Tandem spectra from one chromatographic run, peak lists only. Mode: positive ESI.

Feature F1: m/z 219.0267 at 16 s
peak_mz: 84.9614 120.9859 122.9015 125.9865 130.9647 138.9942 143.9969 148.9758 149.0268 158.8443 158.8972 160.0938 161.0957 162.0283 170.0515 189.0187 190.0013 190.0634 191.9953 195.0478 196.0267 196.9718 199.9417 201.0332 206.0452 208.0418 211.0166 219.0272
Relative intensity: 9 3 2 4 4 2 13 2 2 2 2 8 4 3 2 3 7 3 2 3 2 4 2 2 4 3 2 100

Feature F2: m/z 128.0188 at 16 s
peak_mz: 83.0188 86.9899 99.9866 101.1042 110.0091 111.0104 118.0352 119.0042 128.0196
Relative intensity: 3 5 2 2 22 4 5 3 100

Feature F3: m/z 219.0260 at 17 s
peak_mz: 97.0285 104.0717 105.0763 110.0123 116.0713 117.0651 126.0890 128.0629 143.9948 146.0152 156.9714 158.0780 159.9196 160.0922 161.1055 172.0973 173.0980 184.0183 200.2400 201.0069 202.0482 202.1165 219.0278
Relative intensity: 7 11 6 9 17 10 8 6 7 6 7 11 9 9 7 44 10 8 12 7 6 7 100

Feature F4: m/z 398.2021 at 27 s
peak_mz: 86.0956 121.0295 132.1015 145.0478 150.9759 159.0246 182.0769 198.9794 204.9747 210.0400 213.1281 216.0808 218.0294 220.0148 233.0474 251.0984 254.9143 271.0481 282.0688 284.0041 284.0488 296.0781 302.0922 307.0594 317.0378 335.0546 356.0884 370.0706
Relative intensity: 30 4 100 3 4 3 3 3 4 16 4 4 4 8 6 3 4 4 4 6 4 3 4 4 4 4 3 7

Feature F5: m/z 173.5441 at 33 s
peak_mz: 84.0825 99.8908 106.0242 117.0215 118.0289 119.0186 121.0139 124.9908 128.0258 133.0158 140.0220 142.9868 146.9997 148.0363 149.9342 149.9793 150.0117 153.0276 160.0769 161.0119 162.0372 163.1843 171.0025 171.0404 172.0060 172.0393
Relative intensity: 2 5 3 3 3 2 2 7 2 3 2 6 7 5 3 4 4 2 3 4 28 2 3 100 2 5

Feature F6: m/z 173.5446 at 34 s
peak_mz: 88.0163 109.0684 110.0135 112.9938 115.0055 118.0280 119.0172 126.0278 127.0310 128.0256 128.9876 132.0014 134.0075 134.0612 137.0136 142.9986 145.0497 148.0491 148.1648 149.9417 150.0115 152.9924 157.0443 161.0119 162.0365 170.0408 170.0863 171.0414
Relative intensity: 3 4 3 3 8 3 4 3 3 12 5 6 3 4 5 3 3 6 3 3 5 3 3 6 17 9 3 100

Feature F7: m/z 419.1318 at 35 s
peak_mz: 85.0278 99.0416 109.0255 131.8664 145.0479 171.0112 174.9644 177.0032 188.0541 203.0223 221.0302 234.9866 241.0311 244.0441 245.0357 255.0192 263.0455 286.0796 311.0239 323.0653 341.0761 342.0729 347.9984 352.9944 391.0956 409.1033 410.0994 412.9008
Relative intensity: 29 11 11 20 57 12 12 14 11 62 38 24 12 12 22 13 12 53 12 41 18 11 12 12 14 100 12 13

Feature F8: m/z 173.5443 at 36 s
peak_mz: 104.0182 119.0191 120.0172 124.9918 128.0257 132.0274 133.0171 134.9956 137.0293 139.0316 140.0257 143.0059 146.0331 148.0426 149.0082 150.0179 151.0209 153.0431 158.9942 161.0111 162.0358 163.0435 170.9629 170.9971 171.0416 172.0430
Relative intensity: 4 5 4 3 4 3 7 3 12 4 4 6 3 9 4 7 3 3 8 7 43 3 4 6 100 17

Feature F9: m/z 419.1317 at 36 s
peak_mz: 85.0262 97.0270 99.0453 124.9889 127.0299 142.9275 143.0081 145.0514 161.0128 163.0598 203.0228 234.0499 234.0706 239.0494 250.0435 253.1671 261.0264 263.0417 270.0297 271.1085 275.0200 286.0790 305.0550 323.0670 323.8328 326.0819 409.0978 410.1035
Relative intensity: 37 18 14 15 13 12 15 47 11 14 57 12 14 20 12 11 12 27 12 12 23 74 36 40 11 11 100 22

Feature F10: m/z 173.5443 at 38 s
peak_mz: 99.0023 102.9687 107.9944 116.9843 122.0136 127.0214 128.0165 133.9798 137.0279 138.0257 138.9359 146.0258 148.0334 150.0020 153.0345 155.0340 156.9592 158.9951 159.9940 162.0361 171.0412 172.0416
Relative intensity: 6 7 8 10 8 7 11 8 11 7 8 4 10 6 7 9 11 7 6 19 100 6

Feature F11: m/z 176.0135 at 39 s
peak_mz: 88.9496 97.0077 111.0069 145.0040 149.0106 150.0156 157.0109 158.0074 158.9689 165.0317 172.9952
Relative intensity: 40 36 44 56 84 91 31 100 87 62 58

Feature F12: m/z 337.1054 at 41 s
peak_mz: 119.0336 135.0097 147.0446 161.0441 176.0254 187.0612 191.1060 206.0454 211.0465 229.0828 240.0462 246.9922 249.0505 250.0707 258.8928 270.9446 287.0383 288.0869 295.9046 296.0494 300.8535 306.8574 309.8734 312.0768 312.9291 326.9164 331.8864 337.1072
Relative intensity: 6 5 4 5 6 7 5 5 4 4 7 4 6 6 5 4 4 10 4 7 5 9 4 4 4 6 7 100

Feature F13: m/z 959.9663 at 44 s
peak_mz: 248.9565 268.0911 278.9947 315.0866 337.1033 339.9367 431.9546 487.8116 494.1288 501.1157 545.9512 551.1585 565.9622 621.9467 672.8828 678.0026 680.9316 703.6423 731.0751 760.2197 764.7371 823.6095 841.6237 902.6127 921.8485 922.0056 958.0007 959.9639
Relative intensity: 5 7 5 5 6 5 5 8 4 5 5 5 4 4 4 4 3 5 7 4 7 5 5 4 9 40 8 100

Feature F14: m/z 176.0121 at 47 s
peak_mz: 106.9870 108.0661 116.9766 124.9901 127.0127 141.9611 147.0291 150.0089 153.0014 153.0479 156.9471 157.9984 158.9657 158.9927 165.0025 170.9571 176.0132
Relative intensity: 39 80 41 100 64 37 49 32 36 27 29 39 20 37 44 44 37

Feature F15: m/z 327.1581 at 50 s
peak_mz: 85.0315 121.0281 149.0841 156.9708 169.0606 183.0783 200.9503 201.0565 203.0313 210.0708 211.0723 213.0523 217.0479 229.0475 239.0781 241.0522 243.0847 259.0960 263.0351 271.0246 271.0969 273.0744 274.9375 284.0207 297.1146 298.0588 298.0963 317.0730
Relative intensity: 45 36 39 36 34 34 52 52 64 38 36 36 63 39 77 77 55 72 36 47 100 45 50 48 48 42 61 47

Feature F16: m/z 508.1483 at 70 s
peak_mz: 121.0323 122.0257 123.0434 145.1061 164.0036 165.0575 177.0550 183.0601 185.0721 191.0584 207.0657 225.0746 227.0852 250.9413 251.0756 252.0671 259.0937 260.0943 280.0626 281.0760 339.0871 346.0952 367.1936 387.1221 394.0732 411.0395 430.0821 446.0717
Relative intensity: 10 10 22 13 10 13 15 19 12 11 23 100 14 10 13 10 16 10 17 12 10 26 16 16 15 12 11 11

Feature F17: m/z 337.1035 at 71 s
peak_mz: 86.0973 110.0622 111.0800 121.0299 126.0427 155.0335 162.0557 169.0881 172.0362 172.9900 176.0715 194.9974 200.1514 202.0345 211.0721 228.0323 229.0875 244.1400 248.9662 276.9214 291.1168 294.0648 294.9151 315.9690 322.1196 328.9531 335.0574 337.1021
Relative intensity: 9 8 8 8 9 12 5 7 6 9 7 10 6 8 6 8 6 7 7 7 9 8 6 6 6 7 8 100

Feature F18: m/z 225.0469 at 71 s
peak_mz: 98.9773 118.0459 121.0286 123.0765 128.0499 141.9571 146.0588 156.9860 158.9948 169.0551 171.0254 172.0379 173.0933 176.0325 177.0069 179.1103 182.9869 184.9730 189.0405 196.0220 200.9877 202.0249 205.0368 208.9004 209.0814 214.0435 220.0060 222.0163
Relative intensity: 17 16 33 17 33 22 100 14 17 18 21 34 24 24 22 15 17 46 21 14 14 22 30 14 17 56 15 19

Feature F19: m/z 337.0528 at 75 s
peak_mz: 102.0551 145.0934 147.0418 148.0447 149.0413 158.0846 176.0710 178.0531 178.0814 179.0774 183.0401 183.1506 212.0740 229.0823 252.0665 258.0133 264.0866 270.0573 273.1284 279.0609 283.0005 285.1742 292.9843 293.1005 312.9233 319.1352 321.0705 337.0553
Relative intensity: 3 4 4 4 4 3 7 4 3 3 3 4 3 5 5 4 4 3 3 4 4 5 3 4 8 8 4 100

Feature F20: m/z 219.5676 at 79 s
peak_mz: 86.0996 90.0540 98.0203 116.0342 117.0606 118.0135 142.0850 145.0964 151.0372 156.9708 160.1018 163.0249 164.0391 170.0173 170.0506 172.0530 173.0058 184.0060 187.0282 189.0553 196.0503 197.0323 201.0269 202.1066 209.0164 215.0233 217.0499 217.9424
Relative intensity: 38 100 27 26 24 37 31 29 31 25 30 30 31 39 27 33 25 30 39 29 52 28 32 32 29 33 27 30

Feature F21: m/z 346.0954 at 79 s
peak_mz: 86.0939 123.0458 147.0445 152.0387 154.0491 156.0749 159.0485 169.0768 175.0585 181.0886 183.0673 184.0678 185.1707 207.0662 211.0624 213.1615 225.0782 226.0800 240.0222 251.0421 261.1382 284.0382 304.0779 327.1628 343.9957 344.0878 344.1174 344.2374
Relative intensity: 4 11 19 5 5 4 5 6 6 5 27 5 5 7 5 5 100 9 5 6 8 6 5 7 5 9 5 5

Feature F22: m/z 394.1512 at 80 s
peak_mz: 85.0277 88.0371 99.0812 144.1035 147.0418 148.0451 171.0654 175.0613 189.0775 190.0814 203.0387 230.1684 232.0962 233.1008 234.1061 246.0818 264.1241 275.0542 308.1734 363.0541 394.1523
Relative intensity: 8 4 2 3 9 6 17 2 29 6 5 2 100 15 5 2 2 3 5 2 77

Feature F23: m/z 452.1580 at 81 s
peak_mz: 129.0549 141.0706 144.0471 147.0442 160.0768 193.1328 202.0851 229.0569 239.0679 246.1085 247.7619 284.0920 286.1455 287.1014 291.0573 306.0997 308.1053 315.1125 372.1037 389.1662 412.0331 412.0743 432.8756 433.0700 442.0132 449.2044 450.2116 452.1605
Relative intensity: 21 11 30 30 37 13 22 11 10 11 11 10 13 10 12 100 14 13 11 10 10 10 12 18 10 38 12 38

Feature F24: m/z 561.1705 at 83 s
peak_mz: 144.0806 146.0593 147.0450 159.0911 170.0603 188.0706 189.0754 205.0971 206.1004
Relative intensity: 3 25 4 3 3 100 12 82 8

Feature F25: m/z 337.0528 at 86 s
peak_mz: 97.0208 105.0327 117.0251 124.0496 129.0252 130.0675 147.0422 147.0810 147.9826 151.0416 158.0605 176.0712 179.0477 197.0085 203.0514 207.0622 217.0706 223.0663 254.0898 263.0222 271.0033 275.1026 281.0020 297.0514 308.1115 311.0655 327.0395 337.0521
Relative intensity: 3 5 3 2 2 4 10 2 3 2 4 30 2 4 5 3 3 3 3 2 2 2 3 3 2 4 2 100

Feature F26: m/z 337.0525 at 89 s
peak_mz: 105.0328 108.0444 126.0249 147.0446 148.0479 161.0172 179.0361 187.0188 197.0992 214.1304 229.0423 237.0375 240.9878 243.0289 243.0577 249.0664 251.0833 275.0096 281.0568 282.9978 287.1719 296.0224 296.1053 296.8772 305.1441 317.0555 335.0848 337.0529
Relative intensity: 3 1 1 29 2 2 1 2 2 2 1 1 2 1 2 2 1 2 2 1 1 1 2 1 2 2 2 100

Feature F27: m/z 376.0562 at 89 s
peak_mz: 119.0463 120.0094 147.0437 148.0469 161.0116 233.0255 257.0356 267.0011 339.0421 374.0909
Relative intensity: 5 3 100 7 2 13 2 3 3 2

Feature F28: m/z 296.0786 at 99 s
peak_mz: 105.0352 110.9733 112.9894 119.0492 127.0385 143.0007 146.9971 149.0093 158.9944 161.0137 163.0378 164.0415 191.0274 200.0320 201.0061 203.0214 219.0147 221.0273 237.0282 255.0507 264.0612 273.0632 274.0653 279.0209 282.0698 285.0707 291.0404 294.0767
Relative intensity: 3 4 3 3 4 3 2 2 3 4 100 8 3 3 7 3 7 3 9 6 9 83 6 3 6 5 7 3

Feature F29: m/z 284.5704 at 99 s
peak_mz: 110.9833 112.9887 131.0003 132.9615 162.0327 163.0146 163.0388 164.0407 181.9936 191.0205 191.0697 200.9711 201.0103 202.0867 203.0268 219.0169 228.0433 230.1187 234.9857 236.9967 237.0547 252.9837 254.1150 264.0572 267.0679 272.1305 273.0642 282.0376
Relative intensity: 5 7 10 6 5 9 100 14 6 7 4 6 5 5 4 15 7 20 6 5 4 5 6 21 7 5 78 7

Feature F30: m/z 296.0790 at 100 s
peak_mz: 85.0277 97.0260 105.0329 110.9737 125.0235 136.0755 143.0025 163.0385 164.0393 185.0127 189.0054 201.0048 203.0194 212.0228 219.0167 227.0317 237.0298 242.0453 255.0240 255.0579 264.0593 273.0622 274.0667 275.0498 282.0674 285.0724 291.0375 292.0213
Relative intensity: 4 5 43 6 4 8 5 100 7 6 4 8 5 6 6 4 12 7 5 10 10 84 7 6 8 8 4 5

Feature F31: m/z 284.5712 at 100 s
peak_mz: 129.1049 131.0609 142.9951 156.0390 158.9980 161.0142 163.0389 164.0453 172.0758 177.0406 191.0247 199.0536 200.0334 204.9735 207.0909 215.9644 219.0116 219.1599 233.0550 238.1264 243.0223 254.9786 263.0539 264.7493 265.1570 269.2226 273.0662 281.0531
Relative intensity: 7 8 7 7 7 16 100 8 8 7 6 7 11 7 6 7 13 7 7 8 7 8 7 6 8 6 36 8

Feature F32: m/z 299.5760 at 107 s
peak_mz: 85.0276 109.0275 124.9906 131.9847 144.9797 157.9694 160.1050 185.0281 189.0109 193.0485 194.0510 200.9846 207.0112 207.0480 218.9978 232.0583 254.0244 262.0608 270.0515 279.0614 281.0718 284.0538 285.0285 288.0749 289.0067 290.0334 290.0597 296.9958
Relative intensity: 15 6 12 6 7 7 7 10 10 48 8 14 7 7 6 6 7 7 9 100 8 6 13 10 10 10 8 6

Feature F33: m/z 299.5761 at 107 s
peak_mz: 83.0492 85.0269 97.0243 137.0603 140.0257 140.0637 144.0208 161.0151 161.1328 166.0688 178.0227 193.0502 205.0101 205.0257 212.0172 215.0334 221.0383 228.0524 239.0971 267.9700 270.2739 278.0608 279.0634 280.0675 281.1276 288.0928 292.0783 297.0319
Relative intensity: 12 13 21 11 12 14 12 16 12 11 17 64 13 12 11 15 11 14 18 12 14 15 100 17 14 13 14 13

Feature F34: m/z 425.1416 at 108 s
peak_mz: 110.9730 120.0705 121.0978 147.0453 150.0757 162.9792 177.0504 197.0586 207.0634 210.1535 219.0258 229.1100 246.0801 247.0567 259.0642 289.0372 295.1159 296.1238 322.8341 326.2643 364.9766 381.0967 406.8563 414.1077 417.0926 423.0959 423.1885 425.1413
Relative intensity: 5 5 5 13 25 6 10 9 6 5 11 5 6 7 6 5 21 6 6 7 6 7 7 6 5 14 14 100

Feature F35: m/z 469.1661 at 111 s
peak_mz: 121.0646 127.0396 129.0539 145.0286 147.0400 175.0378 176.0658 177.0544 179.0638 181.0487 189.0071 194.0620 207.0647 229.0882 247.0748 269.1521 317.0856 318.0838 323.1131 325.1179 337.0927 419.7551 423.0710 433.2461 437.1129 466.1489 467.1562 469.1664
Relative intensity: 4 6 3 5 7 5 4 8 3 4 3 4 12 3 4 4 16 5 7 3 3 3 4 3 4 5 26 100

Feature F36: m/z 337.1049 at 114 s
peak_mz: 119.0489 121.0577 147.0440 148.0471 175.1399 176.0689 177.0715 180.0765 182.0325 188.0618 197.0722 197.0937 201.0497 209.0871 226.0619 229.0818 230.0921 253.0820 263.8423 294.9175 295.1081 304.0735 309.0448 317.9202 321.0900 335.0602 335.1961 337.1041
Relative intensity: 9 3 100 13 3 16 5 2 2 2 2 2 2 3 6 2 2 3 4 3 3 3 3 2 2 3 2 56

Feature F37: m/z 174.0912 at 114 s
peak_mz: 98.9693 119.0468 125.0067 130.0062 131.0457 131.9285 132.0017 134.0596 137.1340 139.0767 146.0990 147.0445 150.0114 155.9687 156.0602 157.1054 158.0011 168.0193 174.0923
Relative intensity: 5 4 6 4 5 6 14 6 4 7 5 4 29 4 5 6 10 5 100

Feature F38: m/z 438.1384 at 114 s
peak_mz: 85.0282 127.1094 144.0799 147.0431 148.0417 149.0640 187.0380 190.0855 198.1110 205.0567 223.1251 226.0784 257.0718 278.9934 279.1137 352.1407 363.1187 367.0899 368.1121 394.1514 395.0703 395.1493 414.0793 421.1519 421.1950 422.2224 436.1261 438.1390
Relative intensity: 13 31 21 55 26 13 15 45 16 13 14 15 13 15 20 95 13 20 13 19 15 17 15 21 13 14 29 100

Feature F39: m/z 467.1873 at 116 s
peak_mz: 148.0660 151.0380 161.1294 176.0705 177.0708 185.0457 190.0885 196.0707 200.1106 218.1167 219.1180 222.0750 231.7827 234.9970 245.0359 245.0646 271.0439 289.0515 290.0590 291.0643 321.1199 380.1765 422.1465 422.1814 423.1798 443.0851 465.2229 467.1878
Relative intensity: 4 7 6 47 8 5 4 5 5 10 10 7 4 5 5 10 4 70 6 6 5 10 4 12 5 4 34 100

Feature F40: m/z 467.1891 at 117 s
peak_mz: 97.0269 127.0365 127.1126 139.0428 162.0515 163.0579 176.0630 177.0745 193.1222 201.1252 202.1743 208.0145 218.1201 232.0841 245.0688 263.0543 271.1223 279.0385 289.0524 302.9012 315.1065 343.0767 380.1635 381.1752 392.0624 401.1332 465.2232 467.1834
Relative intensity: 17 17 12 13 12 11 11 10 11 11 11 12 11 14 11 12 26 16 100 13 27 12 14 16 12 11 27 92

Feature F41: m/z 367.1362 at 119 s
peak_mz: 119.0479 132.1046 145.0230 159.0731 159.1115 160.0889 172.0877 173.0167 175.0354 177.0532 179.0655 187.1129 188.0939 191.0574 201.1075 205.0942 205.1207 206.0775 207.0636 251.0624 263.1289 264.0079 278.1063 307.1148 309.1070 349.1209 365.0922 367.1385
Relative intensity: 17 12 11 10 9 14 13 9 19 10 11 38 9 11 15 9 55 50 45 9 23 11 12 12 10 9 9 100

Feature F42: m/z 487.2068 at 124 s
peak_mz: 97.0287 121.0264 121.0639 121.1073 160.0756 194.0597 194.1028 225.0495 229.0840 259.0967 265.0760 280.1020 323.1274 330.0556 376.6608 378.1543 383.1351 404.0844 413.6530 428.8598 434.6733 436.1447 455.1954 459.0015 463.0866 484.1419 485.2038 487.2077
Relative intensity: 3 4 4 4 14 5 3 5 5 8 3 4 5 3 3 3 4 3 3 4 4 4 3 3 3 4 7 100

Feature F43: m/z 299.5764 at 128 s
peak_mz: 112.0849 163.0375 177.0070 177.0881 178.0262 184.0714 185.0092 193.0494 193.9503 194.0544 203.0270 203.0624 207.0611 215.0376 219.0173 222.0847 227.0484 235.0005 235.0580 279.0461 279.0933 280.0934 285.0246 288.0349 288.0709 288.1016 289.0638 291.0363
Relative intensity: 10 11 20 11 14 11 11 100 11 22 13 15 12 11 22 14 11 11 13 11 11 11 14 20 88 19 17 13

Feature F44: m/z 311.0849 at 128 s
peak_mz: 137.0614 143.0043 151.0378 158.9952 177.0085 189.0113 193.0060 193.0485 194.0508 201.0069 203.0249 207.0226 215.0371 219.0167 237.0287 255.0375 270.0585 275.0696 279.0612 279.2950 288.0128 288.0698 289.0621 291.0435 292.0820 295.0672 300.0755 305.0577
Relative intensity: 2 3 4 5 4 3 3 100 13 4 3 3 2 8 16 3 6 2 8 3 2 55 3 5 3 2 5 2

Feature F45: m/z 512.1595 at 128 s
peak_mz: 85.0307 143.0356 167.0660 175.0164 175.0343 183.0818 187.1728 193.0514 207.0813 208.0713 209.0766 229.0865 230.0006 230.0874 234.9257 251.0701 252.0722 266.1575 281.0851 299.0778 371.1451 391.1464 392.1637 442.2781 449.4611 510.1067 510.1795 512.1548
Relative intensity: 7 4 10 4 9 5 4 22 5 5 8 100 5 19 5 14 5 6 5 5 16 19 6 5 5 4 8 12

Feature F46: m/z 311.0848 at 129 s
peak_mz: 110.9748 112.9911 116.9876 131.0019 143.0019 151.0366 158.9958 161.0118 178.0249 189.0023 193.0494 194.0523 201.0069 203.0203 216.0555 218.0501 219.0155 222.0797 237.0268 239.0239 251.0663 261.0492 279.0702 288.0659 291.0001 291.0374 300.0782 309.0468
Relative intensity: 8 6 4 8 10 6 9 5 9 5 100 10 12 8 5 5 9 4 6 5 4 6 12 42 9 7 9 5

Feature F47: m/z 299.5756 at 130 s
peak_mz: 97.0286 98.9785 149.0979 159.0670 189.0672 189.1259 191.0058 193.0436 200.0576 213.0786 219.0159 222.0814 227.0596 234.0853 234.9922 237.0267 263.0867 271.0829 272.1063 279.1010 280.1029 281.1031 288.0726 288.1034 289.1115 290.1024 291.0320 292.0445
Relative intensity: 8 7 13 7 7 7 6 15 7 11 8 51 6 6 9 16 6 10 6 28 6 12 16 100 36 8 13 7

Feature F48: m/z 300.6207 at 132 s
peak_mz: 97.0283 98.9764 107.0859 158.9980 177.0048 195.0115 201.0060 207.0160 209.1556 214.0839 217.0525 219.0187 223.0921 231.1022 237.0271 238.0789 255.0434 255.0843 271.0876 278.0927 279.0971 280.1098 281.1165 283.1204 289.0689 289.1126 290.1104 293.0632
Relative intensity: 7 5 4 5 4 5 4 8 4 4 4 6 24 4 7 4 5 4 4 4 5 8 9 7 4 100 15 3

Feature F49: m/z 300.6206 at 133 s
peak_mz: 116.0431 124.0437 137.0669 161.0124 191.1441 193.0545 214.0847 215.0397 223.0863 228.0907 232.9974 234.1110 235.0876 237.0271 250.0878 254.0892 267.0387 271.0998 272.1023 279.0929 280.1109 281.1131 283.1219 286.0832 288.1100 289.1124 291.0368 299.0936
Relative intensity: 13 16 16 18 19 15 30 25 17 15 13 17 13 55 14 13 15 14 13 13 55 16 14 13 17 100 20 19

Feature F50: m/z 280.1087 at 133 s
peak_mz: 115.0412 123.1171 134.0441 140.9913 145.0175 159.0532 166.0899 172.0524 174.9682 175.1223 177.0097 184.0774 191.1326 193.0345 201.0073 213.0837 223.0895 233.1635 237.0852 240.0756 249.0292 250.0673 255.0389 263.0968 267.0345 271.1006 272.1126 280.1102
Relative intensity: 19 16 30 15 17 17 20 15 21 16 39 16 20 16 39 26 46 15 18 16 24 20 20 18 23 48 100 81

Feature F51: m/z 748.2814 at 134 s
peak_mz: 119.0497 147.0452 175.0391 193.0448 200.1050 201.1093 207.0649 208.0688 218.1177 219.1181 220.1200 225.0723 228.1063 249.1074 255.0596 260.1276 336.1319 362.1602 380.0997 380.1692 381.1745 586.2280 587.2251 589.2285 597.4126 619.7737 746.2972 748.2805
Relative intensity: 3 3 14 2 7 2 35 4 24 3 2 2 2 4 2 3 2 3 4 100 17 33 12 3 2 2 2 97

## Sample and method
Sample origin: Citrus sinensis
MS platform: maXis 4G
Preparation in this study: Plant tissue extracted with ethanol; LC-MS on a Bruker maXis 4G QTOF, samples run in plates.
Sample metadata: hlb disease rating: 5; genotype: rootstock: Swingle; health: Sick; material: Roots; strain: Valencia
Data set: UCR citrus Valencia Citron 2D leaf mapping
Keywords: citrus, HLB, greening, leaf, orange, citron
